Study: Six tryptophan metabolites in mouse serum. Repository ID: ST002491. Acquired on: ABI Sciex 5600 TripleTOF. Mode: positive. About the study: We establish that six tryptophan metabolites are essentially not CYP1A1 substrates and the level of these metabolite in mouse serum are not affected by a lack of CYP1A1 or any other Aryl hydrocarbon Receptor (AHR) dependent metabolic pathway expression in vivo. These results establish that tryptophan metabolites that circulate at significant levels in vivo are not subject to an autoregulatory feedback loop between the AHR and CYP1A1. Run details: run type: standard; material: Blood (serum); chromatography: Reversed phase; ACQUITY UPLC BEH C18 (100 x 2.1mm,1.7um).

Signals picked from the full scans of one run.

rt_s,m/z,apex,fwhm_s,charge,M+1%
1052,758.1655,3.0e3,88,-,-
1052,661.3080,2.0e3,23,-,-
1052,730.5769,1.4e3,18,-,-
1052,826.5587,1.4e3,21,2,69
1052,408.7536,1.3e3,34,-,-
1052,319.1639,1.2e3,41,-,-
1052,851.5507,1.1e3,26,-,-
1054,843.4583,2.8e3,16,-,-
1054,785.5792,2.7e3,47,-,-
1054,770.5908,2.7e3,16,1,66
1054,908.4987,2.1e3,47,-,-
1054,824.5641,1.1e3,18,-,-
1057,785.5723,2.3e3,18,-,-
1057,759.6203,1.6e3,13,-,-
1057,816.6194,1.3e3,23,-,-
1059,764.5934,2.4e3,44,-,-
1059,825.6077,2.1e3,18,-,-
1059,809.0744,1.9e3,21,-,-
1059,861.6117,1.8e3,26,-,-
1059,863.6331,1.5e3,28,-,-
1059,827.5623,1.4e3,31,1,56
1059,341.1795,1.1e3,75,-,-
1062,773.6319,2.3e3,44,-,-
1062,754.5759,2.0e3,31,-,-
1062,801.6706,1.1e3,18,-,-
1065,812.6707,6.2e3,75,-,-
1065,850.5589,2.4e3,18,-,-
1065,785.1083,2.0e3,18,-,-
1065,823.6232,1.8e3,13,-,-
1065,877.5760,1.7e3,23,-,-
1065,846.6196,1.5e3,16,-,-
1065,828.6025,1.1e3,10,-,-
1067,790.6118,5.1e3,70,1,38
1067,833.6467,2.6e3,34,-,-
1067,858.5823,2.2e3,39,1,74
1067,406.3358,1.7e3,34,2,47
1067,842.9737,1.5e3,23,-,-
1067,408.7575,1.4e3,34,-,-
1070,824.6133,3.9e3,26,-,-
1070,796.0816,2.6e3,31,-,-
